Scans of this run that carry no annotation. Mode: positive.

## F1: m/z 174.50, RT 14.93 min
mass, rel. int.
149.025, 100.0
158.153, 54.2
135.046, 16.8
163.042, 14.5
150.028, 13.6
65.038, 12.5
129.071, 12.5
170.099, 12.3
121.032, 11.9
164.122, 11.1
55.056, 10.8
162.116, 10.7
152.143, 10.4
130.070, 10.2
171.151, 10.0
135.113, 9.2
107.050, 9.0
117.067, 8.8

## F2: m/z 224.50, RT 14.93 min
mass, rel. int.
149.024, 100.0
195.101, 42.4
177.054, 31.2
209.120, 22.5
205.159, 21.2
217.105, 10.9
150.028, 10.2
93.069, 10.1
145.102, 9.7
163.073, 9.5
161.101, 9.4
165.056, 8.1
95.085, 8.0
159.065, 8.0
133.100, 7.9
189.102, 7.9
121.029, 7.7
175.150, 7.7

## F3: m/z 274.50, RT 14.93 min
mass, rel. int.
149.023, 100.0
209.118, 25.2
195.102, 20.8
256.300, 12.5
150.028, 11.4
205.086, 7.2
196.106, 5.2
237.112, 5.0
251.131, 5.0
263.078, 4.9
153.053, 4.8
121.027, 3.7
163.075, 3.5
201.046, 3.5
254.251, 3.3
57.070, 3.1
270.278, 2.9
258.236, 2.9

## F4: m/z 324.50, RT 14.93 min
mass, rel. int.
85.029, 100.0
285.205, 59.8
314.342, 57.8
277.218, 49.1
312.326, 41.3
183.174, 27.6
311.203, 22.2
157.102, 21.9
95.085, 20.5
119.049, 19.4
320.303, 19.4
131.086, 17.8
133.102, 17.5
109.101, 15.9
145.102, 15.9
81.071, 15.4
149.134, 14.3
135.116, 14.1

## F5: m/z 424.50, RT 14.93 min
mass, rel. int.
416.316, 100.0
417.321, 45.2
323.275, 31.0
341.283, 27.3
409.165, 18.7
418.318, 12.9
76.039, 9.5
324.276, 9.4
387.182, 9.2
342.285, 6.5
215.180, 6.5
414.298, 6.3
105.069, 5.7
213.165, 5.1
353.255, 4.7
161.132, 4.7
135.117, 4.6
121.065, 4.3

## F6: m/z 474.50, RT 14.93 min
mass, rel. int.
458.347, 100.0
454.272, 36.8
459.350, 30.5
416.311, 28.3
455.273, 24.1
466.241, 20.6
445.121, 16.9
469.268, 15.3
453.228, 13.9
465.234, 12.0
341.018, 11.3
429.092, 10.6
456.269, 9.4
460.352, 8.9
431.319, 8.6
459.191, 8.5
467.232, 8.1
446.124, 7.6

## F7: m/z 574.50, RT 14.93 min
mass, rel. int.
180.100, 100.0
303.170, 89.4
557.309, 44.1
305.182, 43.8
567.162, 41.4
569.178, 39.9
174.884, 39.8
454.269, 37.1
559.311, 30.0
569.313, 29.5
568.175, 25.0
363.286, 24.2
553.285, 21.4
568.316, 21.3
562.331, 20.9
555.263, 20.8
563.332, 20.6
560.312, 20.4

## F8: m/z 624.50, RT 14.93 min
mass, rel. int.
299.140, 100.0
610.182, 99.1
611.187, 72.9
613.302, 70.8
355.069, 68.9
413.327, 68.3
612.177, 68.2
602.148, 58.6
615.311, 48.9
313.155, 48.7
617.331, 43.1
601.304, 42.6
377.306, 37.8
443.184, 37.7
619.345, 35.4
611.332, 34.9
395.317, 34.8
359.292, 34.0

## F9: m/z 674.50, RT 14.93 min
mass, rel. int.
481.131, 100.0
480.124, 68.2
669.249, 44.4
484.340, 35.6
651.363, 30.1
435.125, 25.4
667.315, 24.8
483.132, 24.5
660.380, 24.2
482.140, 23.9
465.171, 23.7
671.221, 23.3
666.284, 23.1
467.329, 22.4
485.333, 22.0
664.296, 21.5
670.109, 21.2
656.325, 21.0

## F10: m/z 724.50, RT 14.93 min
mass, rel. int.
717.342, 100.0
715.333, 43.7
703.343, 40.5
718.341, 35.2
719.341, 34.1
708.430, 33.8
702.344, 33.8
709.353, 29.3
705.338, 29.2
718.210, 29.0
425.132, 28.8
714.408, 27.1
701.203, 25.9
713.459, 25.9
719.221, 23.9
701.376, 23.5
710.410, 22.6
720.405, 21.6

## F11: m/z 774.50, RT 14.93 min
mass, rel. int.
758.568, 100.0
758.235, 93.6
756.449, 90.9
760.237, 73.5
754.457, 65.4
755.361, 59.4
757.358, 57.0
409.168, 54.8
757.463, 51.7
759.235, 50.5
425.131, 50.2
768.494, 48.5
759.338, 46.9
771.454, 42.2
763.394, 41.9
769.484, 39.6
184.072, 38.8
767.273, 37.9

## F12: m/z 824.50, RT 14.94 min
mass, rel. int.
425.138, 100.0
816.577, 43.9
817.589, 42.4
416.215, 35.1
120.080, 35.0
815.454, 32.9
804.376, 26.1
807.430, 25.4
810.468, 25.4
416.316, 25.1
426.130, 24.4
801.420, 22.5
810.335, 21.8
803.297, 21.8
781.506, 21.5
817.461, 20.5
806.433, 19.7
703.389, 19.1

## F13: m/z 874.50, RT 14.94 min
mass, rel. int.
867.637, 100.0
416.315, 84.4
120.081, 76.3
868.655, 62.5
872.492, 58.1
870.960, 50.8
416.212, 44.9
861.588, 38.5
136.076, 38.1
702.344, 37.7
863.664, 34.2
489.292, 33.7
859.961, 31.1
858.777, 29.8
417.322, 29.1
872.183, 29.1
860.523, 29.0
862.397, 28.8

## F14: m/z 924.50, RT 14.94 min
mass, rel. int.
416.214, 100.0
416.314, 80.7
120.081, 70.3
136.074, 44.9
702.343, 40.2
867.644, 39.5
868.642, 39.5
248.124, 35.6
815.440, 30.5
917.288, 30.0
904.535, 29.2
909.861, 29.0
147.074, 28.9
903.575, 28.2
904.632, 27.6
684.328, 27.3
914.987, 27.0
574.283, 25.5

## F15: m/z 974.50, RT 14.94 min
mass, rel. int.
416.212, 100.0
702.334, 85.6
120.081, 49.5
967.540, 45.2
969.602, 33.2
965.532, 33.2
288.156, 32.9
136.075, 32.9
416.321, 32.7
248.125, 32.5
398.201, 32.2
971.271, 28.0
684.328, 27.9
955.389, 27.2
969.496, 26.1
954.948, 26.0
971.550, 25.5
966.574, 24.8

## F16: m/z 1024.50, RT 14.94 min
mass, rel. int.
416.212, 100.0
702.339, 41.8
120.081, 37.2
288.153, 35.9
1015.579, 32.7
1022.430, 29.9
398.197, 29.8
1003.391, 29.6
248.125, 29.1
136.075, 28.0
1017.546, 27.4
416.314, 23.6
1003.582, 23.4
1010.575, 23.0
1001.003, 22.8
988.979, 22.7
1011.810, 22.5
1002.879, 22.4

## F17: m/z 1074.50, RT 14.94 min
mass, rel. int.
416.212, 100.0
702.341, 50.3
288.153, 40.8
454.268, 39.5
1066.519, 32.0
1058.635, 29.9
417.215, 28.9
1065.514, 28.5
248.122, 26.9
120.080, 24.9
1067.223, 24.2
1053.577, 24.0
1060.016, 23.5
1061.216, 22.6
703.339, 22.4
1070.551, 22.2
684.328, 22.1
1069.557, 21.6

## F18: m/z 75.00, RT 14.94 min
mass, rel. int.
59.049, 100.0
65.039, 11.5
69.045, 10.8
70.066, 9.6
60.082, 8.9
60.053, 7.2
61.039, 6.2
61.028, 5.6
56.049, 4.8
55.057, 4.8
57.033, 4.3
53.002, 4.2
72.082, 3.6
55.019, 3.2
51.023, 3.1
72.044, 2.4
56.965, 2.2
53.038, 2.1

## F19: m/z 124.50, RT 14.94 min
mass, rel. int.
118.087, 100.0
58.066, 54.4
65.040, 27.5
59.048, 26.3
73.065, 18.2
93.057, 15.1
72.080, 14.9
77.038, 14.2
59.073, 13.5
106.069, 12.3
67.053, 10.3
61.033, 9.4
121.026, 9.1
116.069, 9.0
55.057, 8.3
91.055, 8.0
60.048, 7.8
122.095, 7.7

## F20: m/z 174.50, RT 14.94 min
mass, rel. int.
149.024, 100.0
158.154, 29.3
121.030, 25.3
150.027, 19.9
135.045, 18.5
163.127, 12.4
163.040, 11.2
135.105, 10.4
92.053, 9.7
143.069, 9.1
93.070, 8.9
84.959, 8.5
162.114, 8.4
77.040, 8.1
128.059, 8.1
107.080, 7.9
151.110, 7.8
103.055, 7.7

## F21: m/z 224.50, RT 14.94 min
mass, rel. int.
149.023, 100.0
195.100, 42.2
177.054, 27.9
209.113, 23.1
205.156, 22.4
203.119, 13.2
159.063, 11.5
220.179, 11.0
95.084, 10.5
121.025, 9.7
150.024, 9.2
141.002, 8.4
165.056, 7.6
129.067, 7.4
217.104, 7.4
81.069, 7.1
193.154, 6.8
67.052, 6.7

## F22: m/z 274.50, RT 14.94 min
mass, rel. int.
149.022, 100.0
209.116, 21.7
195.100, 18.8
256.297, 12.6
150.025, 11.5
205.083, 6.9
237.110, 5.4
251.127, 5.3
210.119, 4.1
201.046, 4.0
121.028, 3.6
263.077, 3.3
57.069, 3.1
119.047, 2.8
196.107, 2.6
153.054, 2.6
133.095, 2.3
179.102, 2.3

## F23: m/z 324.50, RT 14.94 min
mass, rel. int.
85.029, 100.0
277.216, 63.7
285.207, 62.5
314.346, 54.8
312.330, 45.1
293.213, 38.4
295.225, 29.4
311.211, 29.1
183.175, 24.9
320.303, 22.3
318.281, 22.2
309.182, 21.8
311.166, 20.9
171.124, 20.7
279.236, 19.7
157.102, 18.3
81.071, 17.3
301.152, 17.2

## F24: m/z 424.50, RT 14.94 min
mass, rel. int.
416.318, 100.0
417.322, 38.9
323.275, 35.2
341.286, 26.2
409.169, 21.3
76.040, 10.9
324.279, 9.1
414.300, 8.5
418.324, 7.1
387.181, 6.8
227.180, 6.2
135.117, 6.2
213.166, 5.4
105.072, 5.2
342.286, 5.0
161.133, 5.0
121.067, 4.9
229.195, 4.8

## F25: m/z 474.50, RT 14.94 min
mass, rel. int.
458.346, 100.0
454.271, 29.9
459.350, 29.7
416.315, 20.8
455.264, 19.0
341.018, 15.0
445.117, 13.1
414.301, 11.3
465.259, 9.8
429.087, 9.7
413.302, 9.6
460.350, 9.3
471.276, 9.1
342.018, 8.2
453.260, 7.8
466.229, 7.6
464.297, 7.1
297.242, 7.0

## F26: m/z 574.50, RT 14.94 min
mass, rel. int.
180.102, 100.0
303.173, 73.3
567.167, 72.0
569.193, 52.5
553.275, 51.6
571.305, 50.8
174.887, 48.9
305.188, 45.8
551.263, 41.2
561.329, 36.1
559.286, 36.0
563.336, 35.8
557.347, 35.6
381.305, 33.3
454.278, 31.1
572.270, 29.4
569.298, 28.5
568.170, 27.2

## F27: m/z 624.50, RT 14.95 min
mass, rel. int.
299.141, 100.0
610.187, 69.3
613.306, 61.8
602.154, 54.0
601.310, 46.6
612.189, 45.5
611.185, 45.2
355.069, 44.2
377.304, 42.0
615.300, 39.7
313.155, 36.8
443.179, 30.5
413.329, 28.6
329.132, 27.7
300.143, 26.5
441.167, 26.5
619.345, 26.4
359.297, 26.0

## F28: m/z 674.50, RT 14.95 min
mass, rel. int.
481.135, 100.0
480.125, 68.9
669.247, 42.4
660.376, 41.3
484.340, 39.7
651.268, 36.9
485.351, 34.1
659.316, 33.6
435.136, 31.5
448.321, 31.1
651.348, 29.4
665.372, 27.1
661.351, 27.1
663.258, 26.0
670.246, 25.7
657.337, 25.4
482.137, 25.0
479.128, 24.4

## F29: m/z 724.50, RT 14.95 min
mass, rel. int.
717.343, 100.0
703.333, 85.9
708.428, 61.0
720.335, 43.4
705.360, 41.6
710.426, 38.8
711.384, 37.2
701.191, 34.2
722.429, 31.8
497.342, 29.5
717.230, 28.9
713.348, 28.8
716.412, 28.7
702.084, 28.6
721.405, 28.2
714.231, 27.4
425.132, 27.3
706.399, 27.1

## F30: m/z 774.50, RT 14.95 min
mass, rel. int.
758.578, 100.0
758.224, 97.2
756.471, 92.2
761.407, 85.0
752.443, 81.7
759.217, 77.4
767.390, 72.0
763.433, 68.7
762.040, 67.1
755.453, 67.0
769.480, 64.7
772.540, 61.5
754.454, 61.1
184.076, 60.3
765.433, 55.4
768.360, 53.7
409.164, 51.5
770.483, 49.5

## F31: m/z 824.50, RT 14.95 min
mass, rel. int.
425.133, 100.0
817.573, 51.4
816.565, 38.6
820.502, 35.9
813.113, 28.1
817.399, 26.8
822.415, 25.3
120.079, 24.8
818.451, 24.6
822.013, 23.2
416.318, 21.9
426.133, 20.0
806.412, 19.9
803.400, 19.9
809.432, 18.5
812.380, 17.8
803.306, 17.7
812.498, 17.7

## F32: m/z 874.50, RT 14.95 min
mass, rel. int.
416.322, 100.0
867.649, 88.0
860.602, 76.2
120.081, 52.5
855.347, 44.6
872.510, 43.1
853.291, 35.3
416.220, 34.9
861.631, 33.4
855.487, 31.2
852.946, 30.2
702.362, 29.2
863.446, 29.2
871.699, 29.2
853.112, 29.0
848.853, 28.8
866.353, 28.3
869.399, 28.3

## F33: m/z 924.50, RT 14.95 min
mass, rel. int.
416.212, 100.0
120.079, 71.7
416.310, 65.0
702.340, 53.4
921.498, 50.0
136.073, 46.6
867.651, 43.7
920.470, 41.4
248.125, 39.9
904.627, 36.1
910.696, 35.3
684.321, 35.1
398.204, 33.3
288.154, 29.6
417.216, 27.9
915.307, 27.8
86.094, 26.4
913.375, 26.2

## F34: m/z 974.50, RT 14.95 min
mass, rel. int.
416.211, 100.0
120.081, 51.1
398.202, 47.3
136.076, 35.4
970.595, 32.0
248.124, 31.8
416.318, 30.9
972.261, 30.7
963.103, 29.0
147.076, 28.5
417.219, 28.4
965.898, 27.7
962.332, 27.6
288.158, 26.8
972.369, 26.6
960.883, 25.3
702.334, 25.2
972.739, 25.0

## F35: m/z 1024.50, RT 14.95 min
mass, rel. int.
416.213, 100.0
702.332, 62.6
1004.707, 40.6
416.311, 37.8
288.153, 31.8
1009.444, 31.3
120.080, 30.1
1018.635, 28.5
248.124, 27.4
1009.604, 27.1
1004.180, 26.5
684.324, 25.3
867.645, 25.3
1003.137, 24.2
136.075, 24.0
556.274, 23.7
703.341, 22.8
1024.492, 22.8

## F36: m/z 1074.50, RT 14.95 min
mass, rel. int.
416.217, 100.0
702.340, 61.5
1059.878, 44.0
288.158, 34.0
417.219, 33.5
1068.577, 32.9
454.272, 29.8
1058.090, 27.7
120.079, 27.0
684.326, 25.2
1061.416, 24.8
248.124, 24.7
1057.579, 24.2
1069.115, 23.9
740.301, 23.2
1053.554, 23.1
1050.704, 23.1
1070.465, 22.9

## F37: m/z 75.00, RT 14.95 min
mass, rel. int.
59.050, 100.0
69.045, 19.0
61.035, 15.8
53.004, 14.1
53.037, 7.7
60.080, 4.8
73.064, 3.0
56.050, 2.6

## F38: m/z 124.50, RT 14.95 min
mass, rel. int.
118.086, 100.0
58.065, 87.1
65.038, 42.1
59.050, 32.9
59.072, 26.0
93.060, 22.3
122.097, 21.9
70.067, 18.5
77.040, 18.4
121.027, 14.6
84.962, 13.3
79.056, 13.2
72.080, 13.1
78.043, 11.7
109.064, 11.5
81.068, 10.9
73.066, 10.9
115.058, 10.7

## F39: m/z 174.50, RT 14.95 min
mass, rel. int.
149.024, 100.0
158.154, 35.5
135.107, 19.2
121.029, 14.1
133.064, 14.0
135.044, 13.5
150.026, 11.8
171.093, 11.5
163.041, 10.7
170.102, 9.7
73.063, 9.5
65.039, 8.8
55.056, 8.8
158.100, 8.8
145.069, 8.4
165.084, 7.7
59.050, 7.5
115.054, 7.4

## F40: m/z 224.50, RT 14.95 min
mass, rel. int.
149.023, 100.0
195.099, 43.1
205.156, 27.5
177.052, 18.6
159.064, 16.5
203.116, 13.4
121.027, 12.2
209.115, 11.5
77.036, 9.5
165.054, 8.9
220.179, 8.7
219.172, 7.3
95.085, 7.0
222.115, 6.4
129.070, 6.2
193.159, 6.2
175.148, 5.9
150.025, 5.8

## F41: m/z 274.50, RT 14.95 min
mass, rel. int.
149.023, 100.0
209.117, 24.6
195.102, 15.7
150.027, 10.6
256.301, 10.1
121.029, 7.6
237.115, 6.0
153.055, 5.6
201.049, 5.5
210.118, 5.3
205.087, 5.3
251.133, 5.2
239.147, 4.8
196.103, 3.5
263.084, 3.4
135.044, 3.3
260.170, 2.9
191.144, 2.8

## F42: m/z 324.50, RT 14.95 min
mass, rel. int.
85.029, 100.0
312.323, 59.1
314.339, 58.2
285.203, 55.3
277.212, 49.0
311.210, 36.0
303.239, 28.7
293.214, 26.2
295.227, 23.3
318.279, 23.2
183.172, 22.4
157.103, 22.1
279.231, 21.7
320.296, 21.7
259.206, 21.4
265.216, 21.1
81.070, 19.6
315.345, 18.9

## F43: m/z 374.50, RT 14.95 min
mass, rel. int.
368.280, 100.0
351.194, 87.0
105.071, 79.2
356.280, 42.7
367.191, 33.8
149.024, 30.4
353.240, 29.5
354.241, 26.8
369.286, 25.3
371.256, 24.9
335.229, 22.0
352.201, 18.7
355.258, 18.2
85.030, 14.7
121.066, 14.0
369.190, 14.0
368.191, 12.9
357.287, 12.8

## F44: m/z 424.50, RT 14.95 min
mass, rel. int.
416.316, 100.0
323.274, 36.7
417.320, 34.6
341.284, 29.8
409.168, 20.5
213.164, 9.4
387.178, 9.4
324.277, 9.3
342.289, 8.4
418.325, 7.9
414.302, 7.7
76.039, 7.7
410.168, 7.0
121.065, 6.7
215.180, 6.5
229.196, 5.6
135.117, 5.5
105.070, 5.4

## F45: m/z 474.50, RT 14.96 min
mass, rel. int.
458.347, 100.0
459.351, 36.5
455.271, 30.4
454.270, 25.3
416.318, 18.6
341.016, 16.2
466.232, 13.3
445.119, 11.5
429.089, 11.1
413.304, 9.4
460.353, 9.4
431.310, 8.8
469.272, 8.2
459.189, 8.1
451.286, 7.7
417.319, 7.6
414.302, 7.1
453.265, 6.9

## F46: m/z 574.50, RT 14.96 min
mass, rel. int.
180.103, 100.0
303.169, 75.8
559.297, 64.2
567.161, 62.5
569.295, 52.9
572.294, 49.6
571.290, 48.6
305.184, 45.8
174.885, 42.7
363.284, 41.7
557.289, 40.8
563.329, 39.7
454.268, 38.8
381.307, 33.7
561.331, 33.2
569.194, 32.3
564.344, 31.7
557.339, 28.9

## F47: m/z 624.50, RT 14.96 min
mass, rel. int.
299.138, 100.0
610.186, 64.6
613.301, 55.2
602.155, 44.8
355.069, 41.0
612.180, 40.3
611.187, 34.3
377.304, 34.0
611.327, 30.7
601.303, 30.7
441.160, 28.0
615.313, 27.4
603.241, 26.4
313.153, 25.0
413.327, 23.4
614.318, 23.3
606.362, 22.2
619.344, 21.0

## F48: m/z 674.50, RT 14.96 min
mass, rel. int.
481.138, 100.0
669.241, 82.7
480.127, 67.8
484.344, 51.6
448.322, 46.5
658.318, 42.6
653.336, 42.4
660.374, 41.1
435.134, 39.7
482.143, 39.7
661.370, 35.2
670.265, 34.2
651.247, 30.2
651.326, 29.6
667.283, 29.4
483.141, 29.1
659.310, 28.6
657.321, 28.0

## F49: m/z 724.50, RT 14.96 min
mass, rel. int.
717.348, 100.0
703.335, 73.4
715.335, 73.1
710.428, 57.9
705.344, 56.8
701.218, 53.4
708.413, 52.5
702.355, 46.3
701.375, 42.7
719.356, 40.6
713.345, 36.9
479.319, 33.1
722.434, 31.9
721.338, 29.2
700.239, 28.6
409.161, 27.4
704.081, 26.3
702.066, 26.1

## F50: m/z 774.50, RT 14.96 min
mass, rel. int.
758.574, 100.0
754.449, 71.2
769.472, 66.9
756.460, 64.0
757.182, 57.9
761.493, 50.7
761.228, 49.4
758.229, 48.2
184.073, 48.1
759.555, 48.0
769.337, 44.6
755.370, 44.4
772.536, 38.5
763.377, 38.3
750.434, 37.9
759.371, 35.8
757.466, 34.3
768.502, 33.5

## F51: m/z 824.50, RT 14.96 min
mass, rel. int.
425.136, 100.0
416.217, 65.8
120.081, 65.7
817.575, 47.2
803.319, 44.6
820.502, 43.7
802.368, 42.2
810.463, 41.2
818.275, 40.0
812.501, 38.7
813.328, 37.5
806.567, 37.3
754.411, 37.2
821.578, 36.5
820.057, 36.2
806.410, 36.1
809.532, 35.1
818.510, 34.0

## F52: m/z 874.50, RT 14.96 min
mass, rel. int.
867.645, 100.0
868.656, 96.7
416.316, 87.6
860.595, 81.2
851.509, 80.8
416.209, 69.1
120.081, 63.7
856.563, 62.8
869.656, 61.7
417.324, 61.2
869.475, 56.5
860.509, 56.1
702.344, 55.6
863.457, 52.7
852.760, 52.4
854.187, 51.0
872.510, 50.0
862.574, 46.7

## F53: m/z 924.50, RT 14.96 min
mass, rel. int.
416.211, 100.0
120.080, 88.2
921.506, 81.3
416.317, 67.1
915.363, 54.4
136.077, 50.0
914.179, 47.8
248.123, 47.4
130.051, 44.4
909.281, 44.2
454.269, 40.7
922.004, 39.1
684.337, 38.4
702.344, 38.0
905.425, 37.3
288.154, 36.9
914.509, 36.8
920.469, 35.6

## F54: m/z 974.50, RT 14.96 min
mass, rel. int.
416.210, 100.0
120.079, 51.0
702.341, 34.4
967.548, 33.8
136.075, 31.2
955.482, 30.9
970.356, 29.8
684.323, 28.9
909.483, 28.7
288.149, 28.2
416.316, 28.0
965.529, 27.7
248.119, 27.7
960.428, 26.4
968.370, 23.8
556.266, 23.6
972.531, 23.2
964.708, 23.2

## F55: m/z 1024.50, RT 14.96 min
mass, rel. int.
416.214, 100.0
702.340, 70.8
288.153, 31.8
120.079, 31.4
248.125, 28.5
1005.223, 28.3
1006.758, 27.9
136.074, 27.8
867.642, 26.9
416.313, 26.6
880.449, 26.1
1022.374, 24.0
986.487, 21.2
574.283, 20.7
1003.831, 20.5
147.075, 19.8
454.271, 19.5
1022.833, 19.5

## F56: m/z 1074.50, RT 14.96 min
mass, rel. int.
416.214, 100.0
702.334, 44.2
1063.146, 36.7
288.155, 36.4
454.267, 30.5
1066.526, 29.4
1061.220, 27.1
574.271, 25.6
1070.913, 24.7
1059.641, 24.5
1071.341, 24.1
1057.637, 23.5
120.079, 22.7
1050.528, 22.4
1055.280, 22.4
248.125, 21.9
1056.984, 21.9
417.220, 21.8

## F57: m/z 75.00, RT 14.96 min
mass, rel. int.
59.050, 100.0
60.080, 13.8
69.045, 13.4
53.003, 12.4
53.038, 7.8
60.051, 6.7
65.038, 5.6
72.048, 5.2
51.024, 4.9
61.042, 4.8
56.052, 4.0
55.055, 3.4
61.027, 2.4
57.033, 2.3

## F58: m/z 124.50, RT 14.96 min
mass, rel. int.
118.088, 100.0
58.065, 85.1
59.073, 33.5
59.050, 33.3
121.031, 30.0
65.038, 27.8
73.066, 25.4
93.058, 23.3
72.081, 20.5
91.055, 16.5
114.085, 13.2
100.075, 11.2
108.085, 11.0
55.056, 10.6
109.012, 9.0
77.039, 8.7
86.095, 8.6
118.060, 8.2

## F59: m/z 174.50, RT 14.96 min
mass, rel. int.
149.024, 100.0
158.154, 43.9
135.044, 22.1
121.028, 21.5
135.098, 16.4
157.094, 14.3
133.064, 13.8
162.114, 11.4
93.068, 11.0
105.071, 10.9
107.088, 10.1
163.037, 10.1
161.091, 10.0
91.053, 9.9
117.063, 9.7
167.088, 9.1
159.159, 8.9
170.095, 8.8

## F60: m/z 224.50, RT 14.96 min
mass, rel. int.
149.024, 100.0
195.103, 58.7
177.056, 39.6
205.158, 37.2
220.183, 26.5
159.065, 22.2
209.114, 19.3
175.151, 13.9
207.166, 12.5
219.174, 12.4
163.074, 11.3
121.028, 11.1
95.085, 9.9
73.065, 9.8
217.113, 9.6
214.090, 9.5
204.145, 8.6
161.099, 8.4

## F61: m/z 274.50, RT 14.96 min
mass, rel. int.
149.024, 100.0
209.118, 20.7
195.104, 18.9
256.301, 12.5
150.027, 10.4
205.087, 6.1
237.112, 5.5
251.130, 4.2
121.030, 4.1
263.089, 4.1
254.131, 3.9
57.070, 3.9
210.122, 3.4
196.107, 3.3
257.306, 2.8
133.101, 2.8
255.178, 2.8
119.049, 2.7

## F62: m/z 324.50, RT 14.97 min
mass, rel. int.
85.029, 100.0
312.327, 84.2
314.344, 68.7
285.208, 67.8
277.217, 55.6
183.174, 33.3
311.219, 31.9
313.333, 30.3
269.128, 27.6
321.155, 27.4
320.297, 25.7
318.280, 25.0
295.226, 24.6
293.210, 23.5
283.183, 23.1
259.209, 23.0
265.221, 22.8
157.102, 22.7

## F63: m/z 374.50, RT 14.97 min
mass, rel. int.
351.189, 100.0
368.277, 97.2
105.069, 93.8
149.022, 51.8
353.242, 40.5
356.279, 37.5
354.242, 33.5
355.247, 32.0
367.188, 31.1
369.277, 29.5
335.232, 26.9
85.026, 25.6
371.259, 20.4
355.065, 19.6
353.192, 17.8
267.124, 14.5
106.070, 14.0
121.064, 13.7

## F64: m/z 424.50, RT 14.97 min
mass, rel. int.
416.313, 100.0
417.318, 35.2
323.271, 34.3
341.282, 23.6
409.161, 20.4
76.039, 11.0
418.315, 10.1
324.274, 9.3
414.301, 8.7
342.285, 7.3
387.178, 6.6
185.117, 6.3
410.166, 5.5
149.130, 5.4
419.215, 5.3
105.069, 5.3
413.261, 4.8
213.161, 4.7

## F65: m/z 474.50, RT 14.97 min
mass, rel. int.
458.345, 100.0
459.349, 32.6
455.272, 28.2
416.311, 24.4
454.270, 23.1
413.302, 16.1
445.115, 14.1
341.013, 13.2
463.260, 11.7
466.234, 10.0
429.085, 9.2
414.305, 9.1
469.242, 9.0
456.271, 8.7
467.245, 8.5
459.194, 7.9
453.247, 7.6
460.356, 7.6

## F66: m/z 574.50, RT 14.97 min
mass, rel. int.
180.099, 100.0
303.171, 74.3
567.162, 68.6
571.303, 66.4
569.193, 60.1
572.282, 57.6
174.886, 56.3
553.277, 49.9
563.329, 49.1
551.283, 48.6
559.285, 47.1
570.349, 45.0
557.302, 42.0
454.269, 38.5
569.312, 36.9
464.282, 36.1
359.295, 35.2
554.285, 34.5

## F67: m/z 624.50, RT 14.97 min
mass, rel. int.
299.137, 100.0
610.186, 93.7
613.296, 76.6
355.067, 58.1
601.306, 57.1
602.154, 50.8
611.192, 47.8
612.179, 40.3
377.306, 39.4
313.148, 35.1
617.331, 33.0
359.291, 30.4
615.303, 30.1
603.250, 29.6
300.137, 29.4
607.345, 28.6
611.309, 27.3
395.313, 27.3

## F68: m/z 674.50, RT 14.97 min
mass, rel. int.
481.133, 100.0
480.122, 72.9
669.245, 48.8
435.132, 40.2
661.376, 34.1
448.321, 33.3
651.261, 29.1
660.366, 28.5
665.358, 26.8
484.342, 22.9
429.081, 22.6
483.129, 22.5
479.123, 21.7
657.232, 21.5
482.133, 21.3
485.342, 20.7
651.351, 20.1
467.334, 19.6

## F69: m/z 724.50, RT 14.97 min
mass, rel. int.
717.341, 100.0
718.340, 89.1
715.340, 68.3
708.415, 52.6
713.361, 50.8
703.332, 49.4
701.384, 49.1
719.350, 48.0
705.328, 46.7
704.072, 45.5
704.326, 41.7
709.398, 41.7
722.416, 40.3
707.327, 35.0
710.427, 34.1
702.079, 32.9
720.409, 32.3
711.428, 31.2

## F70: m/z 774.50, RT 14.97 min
mass, rel. int.
754.448, 100.0
756.458, 94.1
758.576, 80.6
771.372, 74.8
409.160, 70.3
769.471, 66.0
762.206, 63.9
760.365, 63.8
184.075, 58.5
750.443, 57.2
760.542, 54.8
759.213, 53.3
757.388, 53.1
764.323, 51.7
425.133, 50.0
768.473, 47.5
758.218, 47.1
751.621, 45.1

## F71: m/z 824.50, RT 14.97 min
mass, rel. int.
425.134, 100.0
816.563, 62.8
812.493, 60.6
820.517, 42.1
818.465, 39.8
806.578, 39.6
803.446, 34.8
806.439, 32.7
807.562, 31.7
426.139, 31.1
795.416, 30.3
819.471, 29.8
807.459, 28.5
819.150, 28.5
120.079, 27.2
821.421, 26.7
816.297, 26.5
822.244, 26.4

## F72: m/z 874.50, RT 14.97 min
mass, rel. int.
416.316, 100.0
416.217, 85.2
120.079, 70.4
857.551, 68.6
855.548, 61.8
860.548, 57.7
868.618, 55.1
702.342, 54.5
853.918, 53.2
854.408, 53.1
864.462, 52.0
867.645, 50.9
864.690, 50.3
856.393, 50.0
868.667, 48.0
859.109, 47.5
853.237, 46.1
868.479, 43.7

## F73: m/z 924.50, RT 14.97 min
mass, rel. int.
416.214, 100.0
416.315, 70.3
120.080, 65.4
702.344, 55.1
136.075, 43.5
867.655, 42.7
904.583, 41.7
248.123, 40.0
815.442, 39.6
913.396, 38.8
920.133, 37.3
684.335, 35.4
915.309, 35.3
868.667, 35.3
912.146, 35.1
270.146, 32.6
454.264, 31.5
916.500, 31.4

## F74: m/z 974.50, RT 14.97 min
mass, rel. int.
416.212, 100.0
120.079, 49.7
970.565, 46.8
965.551, 45.1
702.330, 36.8
136.074, 35.8
956.971, 33.1
959.630, 32.7
967.357, 31.2
950.639, 29.2
684.336, 29.0
248.123, 28.7
147.075, 27.5
968.357, 26.8
964.530, 26.1
963.635, 26.0
968.703, 25.6
963.193, 25.0

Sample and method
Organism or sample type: Homo sapiens
Instrument: TripleTOF 5600+
Material: serum
Method: SWATH positive mode
Clinical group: NASH with hepatocellular carcinoma
Dataset: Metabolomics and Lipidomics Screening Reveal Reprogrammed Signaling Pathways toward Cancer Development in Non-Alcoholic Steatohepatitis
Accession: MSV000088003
